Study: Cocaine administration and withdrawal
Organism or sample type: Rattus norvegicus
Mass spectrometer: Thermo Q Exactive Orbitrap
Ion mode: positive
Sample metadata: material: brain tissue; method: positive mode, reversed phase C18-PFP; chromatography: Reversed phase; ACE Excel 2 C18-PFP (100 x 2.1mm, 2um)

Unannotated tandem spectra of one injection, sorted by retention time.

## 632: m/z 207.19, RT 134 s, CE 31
189.03	100
190.08	23

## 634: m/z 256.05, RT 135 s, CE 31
239.09	100

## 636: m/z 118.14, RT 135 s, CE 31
72.11	100

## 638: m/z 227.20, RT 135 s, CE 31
100.14	6
209.17	100
210.20	4

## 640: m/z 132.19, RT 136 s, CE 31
86.23	100

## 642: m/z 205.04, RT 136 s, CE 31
188.07	100

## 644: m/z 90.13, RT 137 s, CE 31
61.30	14
62.14	37
72.13	100

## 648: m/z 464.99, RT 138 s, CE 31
161.16	4
189.04	9
317.25	3
395.51	7
400.54	4
401.90	3
409.34	6
438.10	4
444.21	100
446.30	8
447.11	6
452.83	31

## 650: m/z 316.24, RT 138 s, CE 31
102.11	100
103.12	3
123.12	21
128.11	3
133.04	3
184.07	6

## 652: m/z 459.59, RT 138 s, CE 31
156.17	61
157.23	5
341.27	7
358.71	4
367.99	41
368.71	11
377.21	13
378.30	5
386.29	3
393.93	5
395.10	12
411.74	4
412.38	17
413.45	6
426.74	8
427.44	20
438.19	4
439.26	4
441.07	6
442.24	5
443.24	52
446.23	50
450.55	100
459.60	3

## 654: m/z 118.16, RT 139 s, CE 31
72.21	100

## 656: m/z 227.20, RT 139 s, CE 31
100.20	6
209.17	100

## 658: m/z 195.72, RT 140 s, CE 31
89.13	4
133.17	3
149.12	3
151.03	5
154.16	5
163.25	9
163.95	100
177.07	15
178.08	8

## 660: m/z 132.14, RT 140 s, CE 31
86.10	100

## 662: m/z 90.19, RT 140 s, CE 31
61.37	13
62.09	57
72.09	100
73.09	5

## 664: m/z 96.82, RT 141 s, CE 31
55.14	35
68.00	4
69.16	81
78.16	5
79.06	100
79.70	4
97.11	7

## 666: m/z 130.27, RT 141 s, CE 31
57.18	14
74.09	100
75.23	4
130.24	41

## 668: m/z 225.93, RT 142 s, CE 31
105.11	47
122.26	6
123.12	8
130.34	12
133.21	14
141.09	10
146.99	22
150.24	8
151.18	16
153.26	9
155.18	6
161.19	12
162.16	6
164.98	44
166.03	61
167.06	14
169.22	40
178.05	7
179.08	22
180.30	21
181.10	16
182.12	20
183.10	34
184.02	6
191.52	5
193.11	28
194.16	54
195.27	8
197.14	75
198.14	20
199.13	5
204.79	8
207.13	77
208.11	72
209.13	100
216.59	16

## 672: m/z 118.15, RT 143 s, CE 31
72.12	100

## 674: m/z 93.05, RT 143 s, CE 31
57.11	11
71.84	3
75.10	100
78.10	5
92.92	8

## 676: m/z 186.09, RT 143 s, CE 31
95.13	3
107.13	4
110.12	58
111.17	10
123.05	21
125.12	6
126.14	8
129.18	6
138.10	7
139.11	16
140.12	8
141.13	8
143.07	9
149.17	10
150.12	3
151.16	16
153.10	5
154.04	8
157.10	24
158.26	10
167.07	100
168.16	53
169.04	81
170.08	20

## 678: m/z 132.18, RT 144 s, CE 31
86.13	100

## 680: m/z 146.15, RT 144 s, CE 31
85.10	100
86.09	19
99.15	10
100.12	6
103.15	7
118.16	4
127.03	76
128.10	16
129.06	7
146.20	4

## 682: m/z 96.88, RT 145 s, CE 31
55.18	45
67.03	7
68.33	5
69.21	82
79.11	100
97.07	6

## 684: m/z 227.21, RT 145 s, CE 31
100.14	4
209.20	100

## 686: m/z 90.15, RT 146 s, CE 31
57.98	5
61.19	15
62.09	45
72.12	100

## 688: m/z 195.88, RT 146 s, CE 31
163.93	100
177.09	6
178.05	4

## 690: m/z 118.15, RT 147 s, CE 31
72.10	100

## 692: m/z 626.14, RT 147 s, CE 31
266.29	3
267.15	5
306.20	6
363.13	8
480.25	63
481.29	15
542.03	7
557.21	4
575.26	100
576.31	28
577.38	4
617.04	25

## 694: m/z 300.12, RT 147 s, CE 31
283.15	100

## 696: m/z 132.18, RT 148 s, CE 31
86.13	100

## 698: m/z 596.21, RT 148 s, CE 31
403.80	7
452.43	13
459.94	3
460.61	100
487.78	31
488.43	18
493.06	15
501.99	79
503.00	7
525.82	18
526.48	8

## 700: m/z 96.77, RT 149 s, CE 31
55.18	24
67.20	15
69.08	90
79.22	100

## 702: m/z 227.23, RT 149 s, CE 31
100.16	6
209.17	100
210.16	3

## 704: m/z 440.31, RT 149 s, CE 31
135.08	4
152.13	33
153.06	3
194.20	3
223.12	100
224.18	10

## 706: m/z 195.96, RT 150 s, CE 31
163.92	100
169.23	5
177.09	7
178.10	5

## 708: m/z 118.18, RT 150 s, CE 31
72.08	100

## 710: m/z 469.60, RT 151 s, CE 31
161.15	4
189.11	10
317.25	4
400.78	5
402.39	9
407.13	4
416.32	5
442.92	5
446.36	5
448.97	100
457.51	29
458.23	6

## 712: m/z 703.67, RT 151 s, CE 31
315.18	6
317.28	14
426.29	11
428.32	9
444.16	7
446.39	17
534.68	5
543.20	21
551.92	71
552.58	33
557.15	13
572.29	10
575.31	19
576.27	5
590.18	5
591.50	5
600.88	8
609.61	34
610.73	6
620.06	8
629.13	34
629.93	5
638.04	62
639.08	6
647.09	40
647.93	6
653.00	10
663.61	5
672.63	14
676.71	10
680.48	11
681.66	20
685.58	47
686.54	16
688.39	17
694.68	100

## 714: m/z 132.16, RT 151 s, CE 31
86.25	100
